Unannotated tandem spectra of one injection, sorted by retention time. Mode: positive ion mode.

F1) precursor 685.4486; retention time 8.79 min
- 140.9630  17.3
- 175.1363  15.5
- 311.2747  14.2
- 318.0652  18.0
- 528.9090  16.4
- 547.4771  33.8
- 618.4716  14.8
- 629.6749  14.5
- 665.4517  21.8
- 683.4348  100.0

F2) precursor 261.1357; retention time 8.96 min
- 81.1166  66.2
- 107.0957  95.6
- 153.9585  72.1
- 161.0774  69.1
- 170.0083  75.0
- 179.0949  73.6
- 195.1020  66.2
- 243.0901  69.1
- 259.0800  100.0
- 259.1502  78.0

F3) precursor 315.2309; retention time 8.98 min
- 85.0335  43.2
- 116.0361  51.6
- 135.0012  46.3
- 149.1372  52.6
- 249.9155  53.7
- 257.0874  43.2
- 278.9558  55.8
- 294.8033  46.3
- 313.2139  100.0
- 313.2585  46.3

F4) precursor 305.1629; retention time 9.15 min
- 113.0548  75.0
- 151.0248  100.0
- 166.1160  66.7
- 235.1645  68.3
- 236.0624  65.0
- 236.9834  73.3
- 237.8694  83.4
- 266.8509  85.0
- 302.9446  70.0
- 303.1373  78.3

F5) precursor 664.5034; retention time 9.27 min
- 158.9630  4.5
- 226.9496  4.9
- 285.2363  5.0
- 439.1995  13.7
- 495.2644  15.6
- 497.2651  4.5
- 523.4722  100.0
- 524.4747  35.0
- 525.4769  12.2
- 607.4201  5.1

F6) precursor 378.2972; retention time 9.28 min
- 196.1258  42.7
- 217.1699  47.6
- 228.0699  46.3
- 243.9458  48.8
- 245.1568  53.7
- 309.1961  45.1
- 326.2174  53.7
- 341.3106  100.0
- 368.2148  58.5
- 375.2694  50.0

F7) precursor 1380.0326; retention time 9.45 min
- 549.4870  100.0
- 550.4910  32.4
- 551.4962  11.3
- 552.5067  6.7
- 578.0603  5.9
- 690.5039  14.5
- 691.5186  7.3
- 712.4869  7.7
- 734.4596  7.6
- 1322.6307  5.9

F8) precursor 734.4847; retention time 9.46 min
- 167.9817  25.2
- 184.0728  100.0
- 185.0734  22.5
- 185.9899  21.7
- 415.2235  21.4
- 478.2327  28.7
- 480.2463  20.1
- 591.5320  20.9
- 731.5491  20.6
- 732.5424  59.5

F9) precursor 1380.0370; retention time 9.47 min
- 239.2495  5.4
- 452.2813  7.8
- 480.3088  5.9
- 549.4879  100.0
- 550.4902  37.7
- 551.5005  12.3
- 628.3174  5.3
- 690.5037  19.3
- 712.3994  5.8
- 1075.4120  5.9

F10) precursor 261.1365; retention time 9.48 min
- 76.0741  52.3
- 138.1705  60.5
- 175.0568  50.0
- 217.1377  100.0
- 221.1492  52.3
- 239.9607  61.6
- 245.1884  57.0
- 257.0393  57.0
- 259.0785  80.2
- 259.1128  52.3

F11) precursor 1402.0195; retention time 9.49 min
- 164.0100  10.8
- 184.0762  7.5
- 549.4922  7.5
- 575.5076  15.2
- 577.5151  10.0
- 712.4885  100.0
- 713.4897  34.8
- 714.4860  12.5
- 734.4622  21.4
- 735.4980  8.1

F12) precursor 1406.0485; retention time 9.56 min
- 549.4839  57.6
- 550.4905  49.9
- 575.5037  100.0
- 576.5043  53.5
- 577.5157  20.1
- 690.5159  19.7
- 691.5103  13.9
- 712.4860  43.9
- 713.4908  15.3
- 716.5149  26.3

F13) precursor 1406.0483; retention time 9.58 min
- 549.4872  100.0
- 550.4903  34.3
- 575.5016  98.1
- 576.5075  29.5
- 577.5134  14.3
- 578.5122  10.0
- 712.4900  26.5
- 713.4985  10.5
- 714.4962  11.6
- 716.5228  10.7

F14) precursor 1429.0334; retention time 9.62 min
- 575.5026  100.0
- 576.5057  42.6
- 577.5095  16.0
- 712.4910  20.4
- 713.4895  15.1
- 716.5140  25.5
- 717.5281  15.1
- 738.5026  26.9
- 739.5060  14.0
- 761.4852  13.4

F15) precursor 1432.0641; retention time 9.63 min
- 280.2701  5.3
- 491.9863  5.7
- 575.5047  100.0
- 576.5037  48.9
- 577.5109  19.7
- 578.5128  5.5
- 713.4906  12.8
- 716.5211  17.2
- 717.5248  12.7
- 738.4957  20.9

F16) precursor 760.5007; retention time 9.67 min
- 125.0061  15.7
- 167.9779  33.3
- 184.0725  100.0
- 327.2289  21.8
- 441.2401  31.3
- 478.2270  26.4
- 575.4987  15.6
- 717.4512  20.9
- 758.0323  16.3
- 758.5677  53.3

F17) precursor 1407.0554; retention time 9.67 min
- 280.2618  6.6
- 549.4871  100.0
- 550.4891  34.5
- 551.4881  13.9
- 575.5041  64.2
- 576.5048  36.3
- 577.5103  10.4
- 690.4976  9.1
- 716.5160  11.6
- 717.5238  6.4

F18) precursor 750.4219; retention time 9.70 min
- 185.0735  8.0
- 613.3434  8.2
- 694.3396  9.4
- 695.3508  9.0
- 709.3813  100.0
- 710.3759  43.2
- 711.3800  62.4
- 712.3833  25.2
- 747.5330  10.1
- 748.5203  11.4

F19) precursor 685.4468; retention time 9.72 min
- 109.1001  4.8
- 137.1317  6.9
- 237.2239  6.1
- 313.2699  4.2
- 549.4869  100.0
- 683.4350  11.9

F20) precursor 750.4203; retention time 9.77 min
- 184.0728  18.3
- 389.2147  7.2
- 474.9342  7.3
- 577.5212  14.5
- 693.3511  9.7
- 694.3423  9.1
- 709.3750  100.0
- 710.3823  47.3
- 711.3809  69.4
- 712.3820  10.3

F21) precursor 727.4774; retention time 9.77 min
- 128.0513  13.8
- 184.0742  67.6
- 557.4948  13.8
- 621.4091  14.4
- 685.4382  100.0
- 686.4357  43.5
- 687.4335  32.7
- 690.5049  14.1
- 703.3367  13.8
- 723.5094  22.2

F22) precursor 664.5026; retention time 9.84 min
- 123.1173  10.2
- 211.2068  10.0
- 303.0731  10.2
- 361.2654  10.0
- 439.1880  10.0
- 523.4698  100.0
- 524.4698  17.2
- 525.4896  10.2
- 662.4600  11.8
- 664.4955  13.4

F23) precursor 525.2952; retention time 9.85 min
- 120.0154  75.4
- 123.8602  78.9
- 144.0770  91.3
- 178.0978  77.2
- 266.1788  100.0
- 267.2673  86.0
- 391.1997  84.2
- 407.2036  91.3
- 522.3065  86.0
- 523.2484  77.2

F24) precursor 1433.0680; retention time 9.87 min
- 242.9536  7.7
- 575.5021  100.0
- 576.5045  53.6
- 577.5167  9.2
- 578.5266  19.2
- 716.5204  31.2
- 717.5164  15.1
- 718.5216  10.0
- 738.4946  7.9
- 1433.0531  10.6

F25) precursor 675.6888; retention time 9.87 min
- 97.0988  8.8
- 103.9157  8.8
- 231.0939  10.3
- 247.2397  8.6
- 321.3052  9.4
- 338.3411  100.0
- 339.3476  10.7
- 669.3742  9.0
- 672.9257  8.8
- 673.3415  10.9

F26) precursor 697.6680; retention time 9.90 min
- 135.1122  4.0
- 360.3234  100.0
- 361.3270  38.4
- 362.3325  10.9
- 552.4976  4.1

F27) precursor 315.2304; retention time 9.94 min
- 171.0969  42.1
- 179.0096  45.3
- 186.2394  67.4
- 212.9625  42.1
- 245.0640  43.1
- 257.1989  47.4
- 295.2200  57.9
- 307.0031  53.7
- 313.1623  100.0
- 313.2031  43.1

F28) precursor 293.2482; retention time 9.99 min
- 67.0925  7.7
- 72.0844  7.6
- 84.0820  7.0
- 102.0927  7.7
- 124.1113  7.9
- 140.1040  6.8
- 142.1218  12.2
- 158.9617  16.9
- 160.1331  100.0
- 291.2236  8.0

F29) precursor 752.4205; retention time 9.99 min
- 195.0018  11.7
- 301.1407  10.6
- 413.2642  49.8
- 414.2685  24.4
- 415.2632  9.4
- 693.3451  9.1
- 709.3775  100.0
- 710.3847  64.1
- 711.3770  67.4
- 712.3826  25.4

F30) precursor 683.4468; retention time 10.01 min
- 110.9701  87.7
- 137.0082  89.4
- 323.1414  87.7
- 339.7079  89.4
- 346.3002  84.2
- 346.8595  82.4
- 549.4793  77.2
- 613.3358  92.9
- 615.3477  92.9
- 681.6189  100.0

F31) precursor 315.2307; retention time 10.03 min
- 157.0896  84.7
- 171.1956  77.9
- 175.0570  83.1
- 248.0753  76.3
- 296.2941  59.3
- 309.8570  66.1
- 311.0038  59.3
- 313.2105  94.9
- 313.3239  100.0
- 313.3591  93.2

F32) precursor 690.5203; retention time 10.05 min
- 311.2559  4.3
- 549.4874  100.0
- 550.4904  33.6
- 551.4949  14.6

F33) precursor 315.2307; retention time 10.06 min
- 138.9479  62.3
- 155.1183  71.0
- 168.1040  76.8
- 187.0520  66.7
- 189.9887  69.6
- 203.8916  58.0
- 216.1740  60.9
- 282.9239  60.9
- 313.2051  100.0
- 313.3203  62.3

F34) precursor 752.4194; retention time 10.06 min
- 301.1390  10.3
- 413.2637  81.4
- 414.2671  36.0
- 447.1507  10.8
- 693.3492  11.7
- 709.3789  86.1
- 710.3783  60.2
- 711.3770  100.0
- 712.3804  37.8
- 713.3861  11.4

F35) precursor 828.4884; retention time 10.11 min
- 282.8941  10.9
- 327.2302  18.2
- 413.2101  15.2
- 421.0870  11.1
- 430.9156  10.9
- 441.2927  14.8
- 507.2670  11.1
- 760.4841  100.0
- 761.4865  36.2
- 762.5011  18.0

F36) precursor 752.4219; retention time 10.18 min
- 413.2660  54.5
- 414.2692  21.7
- 693.3563  10.1
- 695.3416  10.2
- 709.3805  100.0
- 709.4625  7.5
- 710.3829  58.4
- 711.3784  58.7
- 712.3837  28.9
- 713.3950  8.0

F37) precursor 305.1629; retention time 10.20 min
- 202.0634  53.1
- 206.8600  72.8
- 248.1194  48.1
- 271.1486  58.0
- 303.0983  100.0
- 303.1230  45.7

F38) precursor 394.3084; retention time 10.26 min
- 113.1373  98.1
- 150.0239  87.2
- 154.8088  78.2
- 167.0325  78.2
- 168.0370  90.9
- 186.0873  90.9
- 192.1836  94.5
- 311.1549  98.1
- 340.6804  100.0
- 392.2033  89.1

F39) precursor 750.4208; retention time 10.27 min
- 301.1446  5.9
- 302.7128  5.7
- 413.2659  21.9
- 474.9359  7.3
- 695.3231  8.1
- 709.3787  100.0
- 710.3795  46.3
- 711.3793  33.1
- 712.3796  15.4
- 713.3788  7.8

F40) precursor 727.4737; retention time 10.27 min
- 135.0058  30.9
- 184.0745  100.0
- 303.1595  38.2
- 393.2879  28.9
- 521.9082  37.5
- 524.8851  30.9
- 591.5265  44.1
- 685.4387  70.4
- 686.4166  30.3
- 723.5093  30.9

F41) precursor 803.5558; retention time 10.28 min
- 167.9856  11.9
- 239.2401  12.1
- 273.6937  11.3
- 301.1424  17.4
- 413.2022  10.9
- 413.2650  100.0
- 414.2753  19.8
- 734.4648  47.2
- 736.4771  12.8
- 801.4801  17.0

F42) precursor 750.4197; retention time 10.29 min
- 135.0036  4.5
- 413.2665  9.7
- 414.2684  8.7
- 578.5325  4.2
- 709.3777  100.0
- 710.3832  49.1
- 711.3820  50.0
- 712.3815  23.3
- 715.4672  4.4
- 746.5457  4.4

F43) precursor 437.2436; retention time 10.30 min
- 149.0200  92.9
- 184.8898  67.9
- 220.9336  73.2
- 304.9813  67.9
- 366.3096  69.6
- 404.2460  85.8
- 410.4461  100.0
- 434.2040  83.9
- 434.3699  78.6
- 435.2162  98.2

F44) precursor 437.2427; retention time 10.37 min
- 184.8869  70.7
- 266.0877  86.2
- 298.6761  91.4
- 300.9740  100.0
- 306.8880  70.7
- 335.7408  74.1
- 353.6739  87.9
- 395.1999  79.3
- 408.3201  77.6
- 434.2616  87.9

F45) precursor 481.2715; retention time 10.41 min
- 131.0840  78.5
- 149.1336  70.8
- 272.3002  73.9
- 313.0994  83.1
- 378.1471  72.3
- 411.2206  90.7
- 430.9103  83.1
- 441.3203  100.0
- 461.0112  75.4
- 479.5682  78.5

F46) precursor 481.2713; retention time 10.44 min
- 127.1503  67.6
- 169.0448  58.1
- 291.2276  56.7
- 337.1319  64.9
- 370.3492  59.4
- 441.2883  100.0
- 465.3276  66.2
- 468.7805  67.6
- 477.3358  67.6
- 479.2555  60.8

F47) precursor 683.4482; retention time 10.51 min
- 158.9633  77.0
- 252.8779  62.2
- 358.7964  60.8
- 419.2153  58.1
- 526.9022  79.7
- 560.3314  62.2
- 601.3185  58.1
- 604.1272  64.9
- 679.5798  67.6
- 681.4827  100.0

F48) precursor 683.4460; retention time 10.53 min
- 209.0463  84.8
- 226.9510  91.5
- 267.1987  83.1
- 283.2689  86.5
- 312.2896  83.1
- 599.3289  81.4
- 613.3446  91.5
- 680.5181  100.0
- 681.4919  96.6
- 681.6189  84.8

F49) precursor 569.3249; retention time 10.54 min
- 158.9645  91.8
- 188.0985  33.6
- 226.9546  100.0
- 294.9353  44.5
- 362.9231  79.4
- 430.9066  80.1
- 525.3156  37.0
- 559.4833  34.9
- 566.3471  54.1
- 567.2847  47.2

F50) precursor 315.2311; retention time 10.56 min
- 69.9982  100.0
- 89.9083  95.7
- 223.1509  83.0
- 246.1176  83.0
- 258.1058  78.7
- 274.9785  89.3
- 277.2169  97.9
- 313.1692  89.3
- 313.2146  78.7

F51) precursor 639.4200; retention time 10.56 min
- 118.0918  57.7
- 142.0350  89.8
- 184.8814  60.3
- 217.1054  59.0
- 283.2604  100.0
- 311.2988  59.0
- 372.1731  56.4
- 569.3132  57.7
- 635.9253  68.0
- 637.4572  94.8

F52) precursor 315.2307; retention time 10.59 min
- 102.0903  47.1
- 186.1417  64.7
- 225.9148  42.4
- 253.1372  56.5
- 256.7589  57.6
- 257.1830  47.1
- 263.7367  49.4
- 313.1616  56.5
- 313.2099  100.0
- 313.2469  56.5

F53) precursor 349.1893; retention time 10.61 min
- 107.0050  40.8
- 160.1342  43.0
- 218.1817  100.0
- 262.7068  47.3
- 272.9764  37.6
- 322.9304  43.0
- 324.2834  45.2
- 347.1836  80.6
- 347.2244  30.1
- 347.2598  39.8

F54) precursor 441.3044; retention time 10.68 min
- 195.2271  35.5
- 281.8578  35.5
- 292.8695  39.5
- 318.1645  36.2
- 435.4195  36.8
- 437.2365  100.0
- 438.2365  84.9
- 439.1952  57.2
- 439.2361  42.8
- 439.2853  63.2

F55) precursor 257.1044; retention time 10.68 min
- 173.1121  100.0
- 187.0523  74.0
- 197.1081  97.9
- 217.1408  88.0
- 241.1212  85.9
- 241.1583  70.0
- 255.2404  88.0

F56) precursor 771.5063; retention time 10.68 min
- 158.9607  22.5
- 195.0036  37.3
- 226.9511  100.0
- 243.1181  12.8
- 362.9190  21.2
- 430.9085  24.7
- 498.8958  21.9
- 566.8882  32.9
- 702.8671  17.4
- 746.3253  12.1

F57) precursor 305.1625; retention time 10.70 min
- 60.0795  18.1
- 111.1131  20.4
- 164.1861  18.5
- 169.0192  19.9
- 175.9223  24.4
- 216.8981  20.4
- 245.0740  18.5
- 282.8314  21.3
- 303.1033  100.0
- 303.1344  73.3

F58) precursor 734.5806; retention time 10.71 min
- 158.9624  23.8
- 164.0086  56.8
- 184.0724  100.0
- 415.2159  22.0
- 575.5028  35.1
- 591.5324  29.0
- 597.4862  23.5
- 695.4553  24.6
- 732.5754  25.5
- 734.5703  56.2

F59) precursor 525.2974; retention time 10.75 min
- 106.0869  59.6
- 122.1036  70.8
- 239.9759  65.2
- 247.2080  100.0
- 270.3167  87.6
- 320.8662  75.3
- 455.7491  70.8
- 522.5959  98.9
- 523.2614  84.3
- 523.6003  86.5

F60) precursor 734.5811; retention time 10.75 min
- 120.9665  28.4
- 164.0071  31.2
- 184.0722  100.0
- 185.9877  24.4
- 226.9511  46.2
- 301.1994  23.1
- 437.1957  28.1
- 575.5013  63.4
- 591.5325  24.7
- 597.4944  56.9

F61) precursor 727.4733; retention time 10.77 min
- 158.9629  49.1
- 247.1985  48.1
- 441.2941  72.7
- 508.2862  48.1
- 592.9399  49.1
- 685.4303  100.0
- 686.4327  67.9
- 724.4938  100.0
- 725.4235  85.9
- 725.8253  92.5

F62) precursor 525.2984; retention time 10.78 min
- 232.1259  47.7
- 256.9592  69.8
- 270.2754  79.8
- 284.2639  71.6
- 341.1722  72.5
- 361.1208  45.0
- 496.3864  48.6
- 507.5439  56.0
- 522.5976  100.0
- 523.5945  58.7

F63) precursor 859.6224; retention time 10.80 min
- 315.1554  5.0
- 441.2957  100.0
- 442.2988  35.3
- 443.3040  5.8

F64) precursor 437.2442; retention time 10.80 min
- 203.8073  53.3
- 244.1240  72.7
- 267.8398  46.8
- 275.1768  46.8
- 320.8671  57.2
- 353.1277  45.5
- 355.2621  52.0
- 412.9162  46.8
- 435.1534  49.4
- 435.3330  100.0

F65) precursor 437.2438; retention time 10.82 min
- 111.8881  90.2
- 157.0500  88.2
- 217.0999  84.3
- 230.9821  82.4
- 232.8881  96.0
- 249.9566  98.1
- 285.9176  92.2
- 315.1552  84.3
- 320.8640  100.0
- 434.2025  98.1

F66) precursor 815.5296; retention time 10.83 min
- 135.0036  50.9
- 198.9730  71.0
- 270.9763  100.0
- 299.1064  46.5
- 337.1024  45.6
- 399.2054  47.4
- 436.1922  45.6
- 768.6999  50.9
- 796.5068  46.5
- 813.4787  64.9

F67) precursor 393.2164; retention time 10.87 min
- 167.0382  68.9
- 175.8191  71.6
- 243.9473  70.3
- 273.1283  64.9
- 347.1752  87.8
- 351.2316  70.3
- 383.7743  68.9
- 390.1881  64.9
- 391.2866  100.0
- 391.6527  87.8

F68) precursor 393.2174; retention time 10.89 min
- 146.8172  84.9
- 189.0878  100.0
- 219.0978  77.4
- 226.9568  88.7
- 251.1532  86.8
- 317.1397  84.9
- 325.2016  98.1
- 348.2025  86.8
- 381.7925  86.8
- 391.3295  77.4

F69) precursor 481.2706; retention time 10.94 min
- 158.9708  7.0
- 329.0053  7.0
- 413.1877  6.9
- 421.3691  7.3
- 441.2950  100.0
- 442.3016  39.3
- 446.2937  7.7
- 465.4303  10.6
- 478.3111  9.7
- 479.2538  14.9

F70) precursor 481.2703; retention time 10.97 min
- 93.8927  9.5
- 272.3197  10.1
- 345.0058  9.9
- 351.8542  10.3
- 438.0432  9.5
- 441.1845  9.3
- 441.2957  100.0
- 442.2985  41.1
- 448.2797  11.6
- 478.2660  9.7

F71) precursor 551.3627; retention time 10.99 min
- 226.9485  100.0
- 239.2031  66.3
- 243.0899  68.8
- 364.2967  81.8
- 442.3035  71.4
- 477.7826  70.1
- 481.2608  91.0
- 485.2922  67.6
- 507.4101  70.1
- 548.3651  89.7

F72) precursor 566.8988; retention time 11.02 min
- 158.9665  18.1
- 212.0315  14.2
- 221.1375  14.4
- 226.9494  100.0
- 294.9420  26.7
- 362.9258  66.5
- 363.9226  13.7
- 430.9138  29.1
- 553.4477  13.7
- 564.6063  18.1

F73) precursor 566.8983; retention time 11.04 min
- 158.9646  29.9
- 226.9494  100.0
- 272.9667  15.5
- 281.9512  16.7
- 284.0532  16.7
- 294.9390  34.2
- 362.9275  47.7
- 373.4411  17.2
- 430.9105  48.3
- 564.6008  36.2

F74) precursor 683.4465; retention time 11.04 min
- 111.0393  88.5
- 203.9089  96.7
- 312.9828  86.9
- 430.0882  90.2
- 477.2654  88.5
- 614.3580  83.6
- 645.6260  90.2
- 680.4624  88.5
- 681.3851  91.8
- 681.5001  100.0

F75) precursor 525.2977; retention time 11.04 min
- 108.0780  18.7
- 320.8495  15.9
- 325.1332  17.7
- 437.7182  21.9
- 440.1567  17.3
- 476.9612  18.7
- 478.5659  16.6
- 479.2278  15.5
- 522.5891  100.0
- 523.2817  19.4

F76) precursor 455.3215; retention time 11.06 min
- 175.0151  67.2
- 239.2524  86.6
- 315.1548  80.6
- 337.2372  86.6
- 384.1674  100.0
- 395.1168  67.2
- 402.4034  59.7
- 453.2036  59.7
- 453.2142  65.7
- 453.2771  86.6

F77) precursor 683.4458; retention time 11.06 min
- 102.9303  86.7
- 111.0456  64.0
- 123.1172  62.6
- 164.0071  61.3
- 359.0222  78.7
- 404.9419  68.0
- 552.3248  62.6
- 613.3364  100.0
- 615.3330  69.3
- 680.4352  70.7

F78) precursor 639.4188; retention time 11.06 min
- 232.0869  54.9
- 283.2690  47.8
- 321.1274  43.4
- 337.1093  44.3
- 423.1185  56.7
- 430.9055  45.1
- 528.0075  43.4
- 569.3166  100.0
- 573.3327  52.2
- 632.7585  44.3

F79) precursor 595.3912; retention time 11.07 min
- 155.0654  53.3
- 226.9528  100.0
- 256.9660  49.6
- 321.1667  54.2
- 363.9703  56.1
- 490.3107  52.4
- 525.2838  98.1
- 576.5206  55.2
- 592.4127  52.4
- 593.3392  69.2

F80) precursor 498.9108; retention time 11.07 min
- 158.9665  14.9
- 226.9509  100.0
- 243.2575  8.7
- 294.9295  12.1
- 362.9247  15.8
- 430.1459  8.5
- 455.3131  51.2
- 457.3364  9.8
- 463.2793  14.7
- 497.3380  7.9

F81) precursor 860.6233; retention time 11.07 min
- 164.9257  9.3
- 198.9699  9.1
- 226.9491  14.3
- 227.9499  9.4
- 315.0877  9.1
- 440.0940  10.3
- 441.2967  100.0
- 442.3045  23.8
- 515.8892  9.1
- 858.5084  9.8

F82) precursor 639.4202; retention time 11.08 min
- 109.1042  37.8
- 199.0905  33.8
- 216.0776  38.4
- 226.9519  84.1
- 227.1994  37.1
- 271.1616  37.8
- 326.9041  36.4
- 457.9608  38.4
- 569.3143  100.0
- 637.3943  39.1

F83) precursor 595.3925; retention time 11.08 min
- 184.8923  74.6
- 255.2306  74.6
- 271.1714  74.6
- 352.1748  76.2
- 389.0613  100.0
- 526.2911  98.5
- 551.5907  100.0
- 561.1740  74.6
- 571.7339  91.1
- 593.2604  76.2

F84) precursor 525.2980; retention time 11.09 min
- 233.0760  35.5
- 270.2757  51.1
- 388.8533  39.0
- 455.3112  83.0
- 457.3181  35.5
- 489.2845  42.6
- 491.3331  38.3
- 522.5961  69.5
- 522.8385  38.3
- 523.5983  100.0

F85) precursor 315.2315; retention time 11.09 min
- 146.1551  29.0
- 149.0604  41.3
- 181.9444  32.6
- 196.1202  31.9
- 197.0324  37.7
- 249.1421  39.1
- 249.9121  37.0
- 263.0261  33.3
- 267.0133  34.0
- 313.2068  100.0

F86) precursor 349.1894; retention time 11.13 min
- 158.0842  68.9
- 160.1409  90.6
- 177.8167  67.6
- 218.1753  100.0
- 232.0875  60.8
- 278.0631  59.4
- 279.1591  59.4
- 298.0101  74.3
- 347.0235  70.3
- 347.1698  97.3

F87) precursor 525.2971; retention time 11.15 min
- 74.1036  23.1
- 329.1652  19.5
- 386.8480  20.3
- 455.3131  100.0
- 456.3156  33.9
- 457.3294  26.7
- 519.3530  23.1
- 519.5753  20.7
- 522.5968  23.1
- 523.5991  22.7

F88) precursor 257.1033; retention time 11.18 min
- 97.8828  5.1
- 121.8403  4.2
- 143.1092  4.4
- 193.1092  4.8
- 215.0499  4.4
- 218.9068  4.1
- 239.1496  4.6
- 255.1169  6.7
- 255.1559  11.9
- 257.0999  100.0

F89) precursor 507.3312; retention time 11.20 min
- 188.1046  8.8
- 265.9651  7.0
- 395.2722  7.5
- 437.2387  16.9
- 438.2376  8.4
- 441.3032  7.3
- 459.2194  8.1
- 481.0820  8.4
- 505.1957  7.5
- 507.3297  100.0

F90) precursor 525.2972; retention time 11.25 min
- 117.8716  45.3
- 155.1807  36.7
- 221.1171  38.1
- 239.9673  42.5
- 261.1424  37.4
- 456.3142  41.0
- 522.5933  100.0
- 523.2831  61.2
- 523.3555  84.2
- 523.6002  90.6

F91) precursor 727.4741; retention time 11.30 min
- 158.9631  48.6
- 300.9947  47.6
- 311.2674  54.4
- 542.3682  60.2
- 657.3713  66.1
- 685.4371  71.8
- 686.4421  100.0
- 714.2217  48.6
- 725.4642  49.5
- 725.5281  65.1

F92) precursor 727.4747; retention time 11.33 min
- 63.8901  50.4
- 151.8181  52.9
- 226.9528  62.8
- 362.9196  58.7
- 430.9222  62.0
- 525.8381  49.6
- 685.4345  100.0
- 686.4348  64.4
- 723.5060  52.9
- 724.4995  50.4

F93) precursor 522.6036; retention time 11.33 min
- 185.8920  37.5
- 320.8659  53.3
- 421.4340  36.2
- 441.0667  37.5
- 455.3102  69.1
- 469.9995  33.5
- 519.8282  34.9
- 520.2866  35.5
- 520.3235  46.7
- 522.5987  100.0

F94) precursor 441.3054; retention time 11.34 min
- 165.0126  20.7
- 171.0657  19.2
- 234.9816  24.1
- 307.0694  18.8
- 319.1553  22.2
- 330.1609  21.1
- 333.2156  18.8
- 358.9319  19.2
- 438.2414  100.0
- 439.2372  30.8

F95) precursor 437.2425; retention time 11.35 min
- 243.9439  87.9
- 251.0932  100.0
- 275.1473  74.2
- 320.8673  74.2
- 355.8926  84.5
- 367.2090  74.2
- 378.2009  72.4
- 403.2182  79.3
- 435.2170  81.0
- 435.3344  86.2

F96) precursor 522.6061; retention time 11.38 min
- 103.9869  47.0
- 171.1466  58.0
- 251.1219  44.0
- 455.3266  100.0
- 456.3165  44.0
- 477.2791  47.0
- 485.2887  49.0
- 503.2993  47.0
- 519.2350  46.0
- 519.8654  50.0

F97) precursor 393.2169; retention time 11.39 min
- 165.0767  31.0
- 168.0399  35.6
- 226.9550  39.7
- 240.2632  30.5
- 256.2811  28.2
- 329.2508  36.8
- 348.2992  29.9
- 362.1924  28.2
- 391.1622  42.0
- 391.1922  100.0

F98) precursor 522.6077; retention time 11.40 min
- 122.1017  73.1
- 137.0992  76.1
- 270.3174  76.1
- 320.8747  73.1
- 381.3341  82.1
- 455.3043  98.5
- 478.2618  100.0
- 506.2552  74.7
- 518.2922  82.1
- 519.5386  79.1

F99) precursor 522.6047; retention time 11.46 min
- 81.8746  73.8
- 286.2708  86.2
- 302.1317  86.2
- 370.1803  75.4
- 461.4211  81.6
- 485.3058  100.0
- 503.3206  92.3
- 517.2733  92.3
- 519.3344  90.8
- 520.3315  76.9

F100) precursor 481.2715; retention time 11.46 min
- 128.1483  57.4
- 149.0224  62.7
- 165.0921  52.7
- 232.1328  40.8
- 276.1551  37.3
- 317.2037  31.9
- 406.6700  29.6
- 441.3014  100.0
- 479.2425  39.6
- 479.3876  43.8

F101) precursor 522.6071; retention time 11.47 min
- 108.0802  72.6
- 145.1466  63.0
- 253.0647  89.1
- 282.3159  61.7
- 320.8784  63.0
- 351.2203  65.8
- 415.1801  72.6
- 455.3138  100.0
- 503.9704  83.6
- 519.3303  64.4

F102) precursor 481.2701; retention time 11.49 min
- 156.1912  6.2
- 227.9776  7.1
- 246.8431  7.0
- 270.7334  7.1
- 314.0864  6.1
- 317.1758  9.3
- 319.0282  6.3
- 441.2975  27.2
- 479.2754  7.1
- 481.2650  100.0

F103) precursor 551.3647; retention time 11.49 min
- 173.0968  8.0
- 194.1226  8.1
- 209.0412  7.8
- 215.1267  8.6
- 298.3517  8.0
- 326.0747  7.8
- 481.2603  29.5
- 502.0388  8.6
- 503.2413  10.0
- 551.3564  100.0

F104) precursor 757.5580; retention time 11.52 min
- 146.9838  42.4
- 184.0726  100.0
- 195.0020  27.8
- 226.9811  37.6
- 239.2221  26.8
- 551.5081  29.8
- 690.4694  29.3
- 713.3926  27.8
- 754.5247  39.0
- 755.4547  54.2

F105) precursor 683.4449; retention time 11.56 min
- 136.1133  92.1
- 231.0820  79.4
- 262.1174  87.3
- 291.8559  82.5
- 300.9778  84.2
- 401.2474  87.3
- 545.8497  79.4
- 547.1986  77.8
- 613.3329  95.3
- 663.4475  100.0

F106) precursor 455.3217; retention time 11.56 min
- 187.0823  61.1
- 190.0906  68.1
- 217.1058  72.3
- 226.9565  70.9
- 246.0962  59.7
- 259.1173  73.6
- 316.1768  69.5
- 388.2108  66.7
- 389.1837  62.5
- 453.2119  100.0

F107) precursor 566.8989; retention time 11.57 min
- 141.1545  22.4
- 158.9647  35.8
- 226.9495  100.0
- 227.9573  29.1
- 295.9456  19.1
- 362.9259  83.6
- 430.9146  60.2
- 538.0728  17.4
- 564.3752  17.7
- 564.6207  42.8

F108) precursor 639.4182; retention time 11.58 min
- 135.0014  32.0
- 226.9525  55.1
- 261.1415  32.0
- 283.2611  44.4
- 293.1866  39.9
- 309.9845  32.0
- 310.3168  30.3
- 436.9616  27.5
- 569.3147  100.0
- 600.3925  27.5

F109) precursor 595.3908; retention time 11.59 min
- 158.9621  44.1
- 171.0738  31.1
- 226.9521  45.2
- 340.3654  34.5
- 407.1758  32.2
- 511.3899  31.6
- 525.2851  100.0
- 526.2912  44.1
- 592.4115  32.2
- 593.3634  32.8

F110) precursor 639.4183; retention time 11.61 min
- 109.1003  29.9
- 363.9329  31.8
- 569.3115  100.0
- 570.3167  45.8
- 573.1489  32.8
- 609.7253  28.4
- 636.3532  27.9
- 636.3916  30.8
- 636.4465  29.4
- 636.5609  29.4

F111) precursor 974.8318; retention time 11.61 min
- 226.9506  100.0
- 355.0302  11.7
- 362.9253  17.1
- 401.9492  11.5
- 430.9163  12.6
- 441.2947  12.9
- 702.8687  26.4
- 770.8281  11.7
- 793.4834  11.5
- 903.5816  12.6

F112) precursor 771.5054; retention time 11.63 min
- 158.9632  45.1
- 195.0036  54.9
- 226.9505  100.0
- 362.9187  28.5
- 363.9026  14.9
- 430.9128  19.9
- 498.9094  30.7
- 566.8936  49.7
- 745.5104  22.5
- 769.4946  44.3

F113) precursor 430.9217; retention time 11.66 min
- 149.0268  6.3
- 158.9651  15.9
- 226.9499  100.0
- 227.9534  6.7
- 252.8846  6.1
- 345.2097  5.9
- 362.9276  7.1
- 415.2510  8.2
- 429.2836  7.4
- 429.3162  29.6

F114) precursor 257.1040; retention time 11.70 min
- 96.0002  68.2
- 105.0751  72.8
- 159.1891  75.8
- 187.0511  74.3
- 214.1344  74.3
- 214.8279  71.2
- 215.0671  77.3
- 216.1013  74.3
- 228.1424  71.2
- 253.8438  100.0

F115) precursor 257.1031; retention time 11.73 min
- 88.9188  5.0
- 120.0786  5.2
- 131.8846  6.9
- 175.0615  5.7
- 177.1087  4.7
- 228.8701  6.6
- 239.1448  7.2
- 255.0677  5.0
- 255.1869  10.3
- 257.0995  100.0

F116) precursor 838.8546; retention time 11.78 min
- 226.9511  100.0
- 295.1316  14.0
- 430.9158  17.3
- 469.9213  13.2
- 566.8912  28.9
- 573.4822  14.9
- 634.8746  15.6
- 702.8600  47.9
- 771.4872  18.8
- 772.4962  13.2

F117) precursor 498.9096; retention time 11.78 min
- 92.9639  7.5
- 122.0907  7.7
- 158.9643  11.6
- 218.1037  7.4
- 226.9504  100.0
- 227.9490  7.5
- 362.9292  34.6
- 455.3139  12.1
- 457.3176  11.2
- 497.3211  8.3

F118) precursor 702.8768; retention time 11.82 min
- 158.9632  31.4
- 224.9501  12.5
- 226.9501  100.0
- 294.9358  13.6
- 362.9236  27.1
- 430.9130  63.5
- 431.9168  24.8
- 498.8964  39.0
- 566.8965  22.6
- 639.4081  21.1

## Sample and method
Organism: Pseudomonas
Acquired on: maXis
Preparation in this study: Bacterial cultures extracted with ethyl acetate or methanol; LC-MS on a maXis qTOF.
Extract: ethyl acetate
Project: Pseudomonas Isolates HumanLung CF
Accession: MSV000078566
